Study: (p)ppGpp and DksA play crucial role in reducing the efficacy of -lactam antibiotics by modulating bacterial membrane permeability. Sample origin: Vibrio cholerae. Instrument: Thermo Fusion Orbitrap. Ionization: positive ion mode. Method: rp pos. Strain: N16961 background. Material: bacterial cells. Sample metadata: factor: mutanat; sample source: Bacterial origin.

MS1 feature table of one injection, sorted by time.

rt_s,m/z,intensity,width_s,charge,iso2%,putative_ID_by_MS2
36,215.125,3.4e4,11,-,-,
38,216.923,1.9e6,7,-,-,
38,255.172,9.0e4,5,-,-,
38,299.198,3.9e4,5,-,-,
40,80.948,1.1e6,5,-,-,
40,142.948,7.4e4,7,-,-,
40,164.930,7.2e4,7,-,-,
42,283.019,4.6e4,7,-,-,
43,148.061,5.7e6,5,1,-,C5H9NO4 [M+H]+
43,130.050,6.7e5,5,-,-,
43,98.984,1.9e5,9,-,-,
43,102.055,1.3e5,5,-,-,C4H8NO2+
43,84.045,1.1e5,5,-,-,C4H6NO+
43,118.086,6.9e4,5,-,-,C5H12NO2+
45,291.130,7.7e4,7,-,-,
47,490.177,9.5e4,7,-,-,
47,391.182,6.0e4,7,-,-,
47,630.071,4.5e4,12,-,-,
47,257.074,4.4e4,5,-,-,
49,116.071,4.5e5,7,-,-,
49,162.076,3.9e5,9,1,-,C6H12NO4+
49,235.093,3.9e5,7,1,-,C8H15N2O6+
49,608.089,1.6e5,9,1,-,
49,117.102,1.4e5,5,-,-,
49,325.113,1.4e5,7,-,-,
49,315.588,1.2e5,5,-,-,
49,427.095,1.1e5,5,-,-,
49,630.168,7.2e4,5,-,-,
49,161.092,5.7e4,7,-,-,
49,100.076,5.6e4,9,-,-,
49,144.066,3.8e4,9,-,-,
50,131.118,1.6e6,7,-,-,C6H15N2O+
50,560.079,1.0e6,7,-,-,C15H24N5O14P2+
50,365.106,7.1e5,7,1,-,
50,247.129,3.2e5,5,1,-,
50,360.150,1.5e5,7,-,-,
50,249.108,9.7e4,5,-,-,
50,582.061,8.2e4,14,1,-,C15H23N5NaO14P2+
50,381.079,6.3e4,9,-,-,
50,527.158,5.7e4,7,-,-,
56,116.986,4.1e4,110,-,-,
58,157.011,1.4e5,11,-,-,
63,101.003,3.9e5,11,1,6,
63,157.035,1.4e5,9,-,-,C4H13O2S2+
63,179.017,5.2e4,9,-,-,
65,79.021,2.3e6,9,1,5,
65,247.129,2.9e5,11,1,-,
65,277.103,1.2e5,18,1,-,
65,231.613,8.2e4,7,-,-,
65,462.220,5.6e4,9,1,-,
66,242.562,4.0e4,9,-,-,
66,484.117,3.8e4,9,-,-,
68,118.086,4.2e5,9,1,-,C5H12NO2+
68,72.081,9.7e4,9,-,-,
68,136.062,8.3e4,11,-,-,
70,348.071,1.2e6,19,1,1,
70,152.057,1.0e6,9,1,-,
70,325.088,1.8e5,7,1,-,
70,303.106,1.5e5,7,-,-,C10H11N10O2+
70,148.097,7.7e4,9,-,-,C6H14NO3+
70,370.052,5.5e4,21,1,-,
70,499.120,4.0e4,7,-,-,
72,174.039,1.7e5,9,1,-,
72,113.035,1.5e5,11,1,-,
72,364.065,1.4e5,11,1,-,
72,396.113,1.1e5,5,-,-,
74,249.108,1.5e5,9,1,-,
74,231.098,7.4e4,18,1,-,
75,245.063,1.9e5,11,1,-,
77,261.037,3.6e4,11,-,-,
82,124.039,2.3e6,9,1,-,C6H6NO2+
84,150.058,2.0e5,9,1,-,Methionine; C5H11NO2S [M+H]+
84,308.091,1.7e5,14,1,5,
84,139.050,7.0e4,14,-,-,C6H7N2O2+
86,171.026,3.6e4,11,-,-,
88,123.055,1.9e6,9,1,-,Nicotinamide; C6H6N2O [M+H]+
89,220.082,3.6e4,14,1,-,
95,245.063,9.0e4,9,-,-,
98,215.016,1.4e5,12,1,-,
98,210.061,5.2e4,12,-,-,
100,216.171,3.0e5,21,1,-,C10H22N3O2+
100,165.091,4.1e4,82,-,-,
102,137.046,7.8e5,12,1,-,
102,295.066,1.7e5,9,1,-,
102,273.084,7.2e4,9,1,-,C10H9N8O2+
102,148.976,3.6e4,46,-,-,
104,159.028,1.8e5,12,1,-,
104,89.060,7.1e4,78,-,-,C4H9O2+
109,130.050,7.1e4,14,-,-,
111,127.112,4.8e4,66,-,-,C8H15O+
114,245.113,5.6e4,19,-,-,
120,248.032,1.4e5,9,1,-,Pyridoxal 5'-phosphate; C8H10NO6P [M+H]+
120,158.154,6.5e4,11,1,-,
121,297.082,1.0e5,214,-,-,
121,148.976,4.1e4,44,-,-,
123,221.154,4.5e5,216,-,-,C14H21O2+
123,332.076,5.9e4,19,1,-,
123,165.091,4.4e4,44,-,-,
125,372.100,2.3e5,221,-,-,
125,223.064,2.0e5,195,1,-,
125,373.098,1.8e5,216,-,-,
130,141.016,3.8e4,7,-,-,
130,202.986,3.8e4,11,-,-,
130,217.118,3.4e4,16,-,-,
132,73.065,8.2e4,276,-,-,
132,101.023,6.4e4,9,-,-,
132,275.007,6.0e4,9,-,-,
132,286.090,3.7e4,9,-,-,
134,206.048,9.7e4,12,1,6,C7H12NO4S+
134,202.180,8.3e4,16,1,-,4-Hydroxy-1-(2-hydroxyethyl)-2;2;6;6-tetramethylpiperidine; C11H23NO2 [M+H]+
134,372.106,3.4e4,209,-,-,
144,371.102,1.1e6,216,-,-,
146,89.060,7.3e4,108,-,-,C4H9O2+
150,102.970,8.0e4,135,-,-,
157,182.081,2.3e5,11,1,-,C9H12NO3+
162,132.102,3.5e5,11,1,-,
162,86.097,6.6e4,11,-,-,
166,148.976,4.4e4,58,-,-,
166,165.091,4.0e4,39,-,-,
167,99.081,7.5e4,291,-,-,C6H11O+
171,217.216,3.5e4,262,-,-,
178,132.102,6.3e5,9,1,-,C6H14NO2+
178,86.097,1.3e5,9,1,-,
180,259.092,1.1e5,16,1,-,
189,307.083,5.9e5,23,2,-,
189,613.159,1.2e5,23,1,8,
189,308.081,4.5e4,23,2,-,
190,85.101,6.1e4,231,-,-,
190,220.064,4.0e4,11,-,-,
194,127.112,5.0e4,312,1,-,C8H15O+
197,153.128,4.4e5,321,-,-,
197,102.970,7.4e4,53,-,-,
197,101.060,4.4e4,307,-,-,C5H9O2+
201,234.243,4.6e4,293,-,-,C13H32NO2+
201,165.091,3.9e4,9,-,-,
203,169.047,3.9e4,9,-,-,
208,152.057,4.3e4,9,-,-,
208,284.099,3.9e4,9,-,-,
212,445.120,8.3e5,440,1,-,
212,148.976,3.8e4,16,-,-,
213,165.091,3.7e4,12,-,-,
224,268.104,1.3e6,7,1,-,
224,129.055,6.0e4,9,-,-,
226,169.047,1.1e5,9,-,-,
226,462.147,4.7e4,438,-,-,
228,389.203,3.5e4,7,-,-,
231,194.118,1.1e5,32,1,-,
233,171.063,4.1e4,11,-,-,
235,284.099,1.6e6,7,1,-,C10H14N5O5+
235,247.129,5.8e5,5,1,-,Val-Glu; C10H18N2O5 [M+H]+
235,152.057,2.9e5,7,-,-,C5H6N5O+
235,269.088,2.9e5,7,1,-,
235,137.046,2.8e5,7,-,-,
235,291.070,2.4e5,7,1,-,
235,306.081,2.1e5,7,1,-,
235,307.044,3.5e4,7,-,-,
236,219.134,5.2e4,12,1,-,C9H19N2O4+
244,375.115,2.5e5,7,1,-,
245,376.102,4.4e4,7,-,-,
247,480.128,2.1e5,14,1,4,C17H26N3O11S+
252,464.081,1.5e5,11,1,-,2-[[9-[(2S;3S;4R;5R)-3;4-dihydroxy-5-(phosphonooxymethyl)oxolan-2-yl]purin-6-yl]amino]butanedioic acid; C14H18N5O11P [M+H]+
254,263.070,6.2e5,7,1,-,C9H15N2O5S+
254,285.052,3.4e4,5,-,-,
261,597.678,7.8e5,7,2,-,
261,608.669,2.5e5,7,2,-,
261,619.660,1.1e5,9,2,-,
261,616.652,6.7e4,7,-,-,
261,609.657,5.6e4,7,-,-,
261,624.134,4.4e4,7,2,-,
261,630.652,4.0e4,9,-,-,
261,627.643,3.9e4,9,2,-,
263,276.108,2.5e5,5,-,-,
263,298.090,1.8e5,9,-,-,
263,262.092,7.8e4,5,-,-,
263,284.074,5.2e4,5,-,-,
265,318.166,1.4e5,7,-,-,C13H24N3O6+
265,737.320,4.4e4,7,-,-,
268,348.177,4.5e4,9,-,-,C14H26N3O7+
268,374.630,3.8e4,5,-,-,
270,166.086,1.2e6,7,1,-,C9H12NO2+
270,120.081,2.1e5,7,-,-,C8H10N+
275,367.641,6.0e4,7,-,-,
279,442.095,3.6e4,7,-,-,
284,648.272,1.2e5,5,-,-,
288,137.133,5.8e5,523,-,-,
288,261.145,3.6e5,12,1,-,
291,255.059,1.7e5,20,1,-,C8H12N2NaO6+
291,233.077,6.5e4,20,1,-,
291,474.118,6.4e4,7,1,-,
291,215.066,3.4e4,20,-,-,
293,302.196,3.2e5,7,1,-,
295,220.118,1.7e5,5,-,-,pantothenic acid; C9H17NO5 [M+H]+
295,242.100,1.1e5,5,-,-,
295,217.105,4.5e4,7,-,-,
297,209.042,5.1e5,7,-,-,
297,169.050,2.9e5,5,-,-,
300,243.183,1.1e5,5,2,-,
300,162.991,3.6e4,35,-,-,
302,403.128,4.8e4,245,-,-,
304,474.118,5.0e4,5,-,-,
307,326.110,2.1e6,7,1,-,
307,348.092,3.5e5,7,-,-,
307,152.057,8.3e4,7,-,-,
311,719.309,7.8e5,5,1,8,
311,311.099,2.9e5,5,-,-,C12H15N4O6+
311,534.277,1.5e5,5,-,-,C22H40N5O10+
311,333.081,1.1e5,5,-,-,C12H14N4NaO6+
311,741.292,7.9e4,5,-,-,
311,379.132,4.0e4,5,-,-,
316,730.243,1.5e5,7,1,-,
316,365.625,9.4e4,7,2,-,
316,229.155,4.7e4,7,-,-,
316,162.991,3.5e4,12,-,-,
320,163.977,1.1e5,300,-,-,
323,149.003,1.2e5,243,1,-,
325,162.991,3.4e4,18,-,-,
329,293.191,6.4e4,7,2,-,
330,205.097,2.2e5,7,1,-,Tryptophan; C11H12N2O2 [M+H]+
332,298.097,2.5e5,7,-,-,5'-methylthioadenosine; C11H15N5O3S [M+H]+
332,549.078,1.2e5,7,2,-,
332,227.175,4.8e4,5,-,-,C12H23N2O2+
332,728.227,4.7e4,9,1,-,
332,239.149,3.5e4,9,-,-,
334,261.131,4.0e4,9,-,-,
339,231.043,4.7e4,9,-,-,
345,396.544,5.7e4,9,-,-,
348,316.212,3.9e4,7,-,-,
352,371.217,1.1e5,7,3,-,
352,556.322,3.7e4,9,2,-,
355,162.991,3.4e4,11,-,-,
364,185.081,5.2e4,18,1,-,C9H13O4+
364,207.063,4.7e4,16,1,-,C9H12NaO4+
366,346.197,6.4e5,7,1,-,
366,305.157,3.6e4,7,-,-,
366,283.175,3.5e4,7,-,-,
371,162.991,3.7e4,11,-,-,
373,125.039,5.7e4,206,-,-,
386,417.549,4.9e4,7,-,-,
389,665.318,4.1e4,7,-,-,
393,162.991,3.9e4,30,-,-,
394,344.228,4.7e4,5,-,-,
394,349.183,4.4e4,7,-,-,
394,327.201,3.4e4,9,-,-,
396,457.112,1.4e5,7,1,-,
405,414.897,2.3e5,9,3,-,
405,245.186,6.7e4,7,-,-,
405,621.842,4.2e4,11,2,-,
405,348.214,3.7e4,7,3,-,
410,162.991,3.8e4,9,-,-,
417,359.229,4.8e4,7,-,-,C16H31N4O5+
419,238.099,6.3e4,7,-,-,C13H16ClNO [M+H]+
419,388.254,4.9e4,7,-,-,
419,393.210,4.0e4,7,-,-,
428,377.146,1.1e5,5,-,-,C17H21N4O6+
428,340.260,6.3e4,7,1,-,
430,362.241,5.4e4,7,-,-,
433,360.213,7.3e5,7,1,-,C16H30N3O6+
433,162.991,3.7e4,18,-,-,
435,443.766,1.1e5,7,2,-,
435,446.261,8.6e4,7,1,-,
435,432.280,6.9e4,7,-,-,
437,437.236,5.0e4,7,-,-,
440,125.039,4.2e4,50,-,-,
448,239.089,5.5e4,9,-,-,
448,162.991,3.6e4,7,-,-,
455,241.068,2.0e5,7,-,-,
455,236.113,7.8e4,7,-,-,
455,159.065,6.2e4,7,-,-,C7H11O4+
458,525.288,5.7e4,7,-,-,
460,87.081,1.1e5,145,-,-,C5H11O+
460,520.333,5.7e4,7,-,-,C22H46O12 [M+NH4]+
460,231.170,5.3e4,7,-,-,
460,182.190,5.2e4,7,-,-,
462,239.198,7.5e5,302,1,1,
462,127.035,3.6e4,206,-,-,
467,564.359,5.1e4,5,-,-,
467,197.078,5.0e4,9,-,-,
467,569.314,3.8e4,7,-,-,
469,111.081,1.2e5,18,1,-,C7H11O+
471,199.094,1.2e5,11,1,-,
471,301.169,4.7e4,302,-,-,
471,374.229,4.1e4,7,-,-,
474,175.036,5.7e4,16,-,-,C6H11N2S2+
474,197.018,4.5e4,16,-,-,
476,633.179,4.1e4,7,-,-,
478,611.197,4.6e4,7,-,-,
483,162.991,3.6e4,114,-,-,
487,487.219,4.1e5,7,1,-,C24H31N4O7+
487,288.253,7.1e4,12,1,-,
488,321.131,1.6e5,9,1,-,
488,218.211,1.5e5,7,-,-,
488,588.410,4.8e4,5,-,-,
488,167.104,4.2e4,7,-,-,
488,299.149,3.8e4,7,-,-,
488,693.367,3.7e4,7,3,-,
492,142.123,7.3e4,20,1,-,
492,241.204,4.9e4,7,-,-,
494,304.248,3.9e4,30,1,-,
495,185.115,8.6e5,9,1,-,
495,163.133,3.6e5,9,1,-,
495,107.070,6.7e4,9,-,-,
495,89.060,3.7e4,11,-,-,
499,223.130,1.2e5,11,1,-,
499,290.269,5.0e4,14,1,-,C16H36NO3+
499,123.117,3.6e4,16,-,-,
499,151.112,3.5e4,37,-,-,
501,211.094,2.1e5,7,1,-,
501,217.143,4.9e4,9,-,-,
503,171.149,3.9e4,12,-,-,
504,227.125,5.0e4,11,-,-,
504,243.088,3.9e4,5,-,-,
506,217.047,1.2e5,7,-,-,
506,103.075,9.3e4,119,-,-,
506,163.039,4.9e4,7,-,-,
508,164.984,1.1e5,158,-,-,
508,197.078,8.0e4,9,-,-,
510,163.075,4.4e4,9,-,-,
510,185.057,3.7e4,7,-,-,
511,134.997,1.2e5,303,-,-,
511,342.264,8.8e4,5,-,-,
517,150.969,1.0e5,99,-,-,
517,118.979,8.0e4,98,-,-,
517,83.086,6.0e4,43,-,-,
518,288.253,4.6e4,5,-,-,
522,213.110,6.6e6,7,1,1,
522,191.128,2.4e6,7,1,1,C9H19O4+
522,73.029,5.0e5,7,1,-,
522,208.154,4.3e5,7,1,-,C9H22NO4+
522,135.065,1.6e5,7,-,-,
522,275.080,1.3e5,7,-,-,
522,291.053,9.0e4,5,-,-,
522,229.084,8.7e4,7,-,-,
522,259.103,4.8e4,5,-,-,
522,139.075,3.5e4,51,-,-,
522,236.186,3.4e4,9,-,-,
522,145.122,3.4e4,5,-,-,
524,211.133,1.5e6,7,1,-,C12H19O3+
524,233.115,1.0e6,7,1,-,C12H18NaO3+
524,116.986,3.1e5,289,-,-,
524,132.958,2.5e5,158,-,-,
524,423.235,1.9e5,5,-,-,
524,101.096,3.6e4,46,-,-,
526,271.094,1.6e5,9,1,-,
526,225.110,8.3e4,12,-,-,
526,249.112,7.4e4,7,-,-,C14H17O4+
526,266.139,4.9e4,5,-,-,
526,317.141,3.9e4,92,1,-,
527,257.136,8.9e4,9,-,-,
527,252.181,3.4e4,7,-,-,
529,261.110,4.1e4,11,-,-,
531,288.253,4.8e4,7,-,-,
533,246.243,1.5e5,7,-,-,C14H32NO2+
533,117.091,1.3e5,32,-,-,
533,237.110,6.2e4,7,-,-,
533,219.099,4.2e4,7,-,-,
533,183.099,3.7e4,7,-,-,
534,136.073,5.4e4,287,-,-,
534,211.169,4.8e4,12,-,-,
534,290.269,3.8e4,20,-,-,
536,750.188,8.7e4,5,-,-,
538,193.159,1.1e5,9,-,-,
538,233.151,1.1e5,11,1,-,
538,227.125,9.8e4,7,-,-,
538,207.099,6.4e4,7,-,-,
540,431.189,4.6e4,7,-,-,
540,441.152,4.3e4,9,-,-,
542,335.254,4.5e4,7,1,-,
543,283.224,1.9e5,193,-,-,C15H32NaO3+
543,239.162,1.1e5,264,-,-,
543,275.089,4.4e4,7,-,-,
545,297.240,3.6e5,186,1,-,C16H34NaO3+
545,309.204,9.1e4,231,1,-,
545,80.050,8.4e4,419,-,-,C5H6N+
545,221.154,6.4e4,62,-,-,C14H21O2+
545,239.125,4.0e4,5,-,-,
549,193.159,1.4e5,7,1,-,C13H21O+
549,233.151,1.1e5,7,-,-,
549,97.101,5.2e4,21,-,-,
550,245.079,8.0e5,5,1,-,
550,162.076,3.0e5,218,1,-,C6H12NO4+
550,223.097,2.4e5,7,-,-,
550,177.055,2.2e5,7,-,-,
550,149.023,8.3e4,9,-,-,
550,441.298,3.8e4,149,-,-,
552,268.154,3.6e5,7,-,-,
552,273.110,3.2e5,5,1,-,
552,274.201,2.1e5,5,-,-,C14H28NO4+
552,213.146,1.1e5,7,-,-,
552,191.107,6.4e4,14,-,-,
552,213.089,4.5e4,12,-,-,
552,191.164,3.4e4,7,-,-,
554,301.105,8.4e4,7,-,-,
554,283.154,5.1e4,7,-,-,
554,195.102,4.1e4,5,-,-,
554,134.081,4.0e4,220,-,-,
554,197.154,4.0e4,20,-,-,
554,209.115,3.5e4,9,-,-,
556,228.196,8.0e5,7,1,-,C13H26NO2+
556,255.159,6.3e5,5,1,-,C14H23O4+
556,282.204,6.1e5,7,1,-,
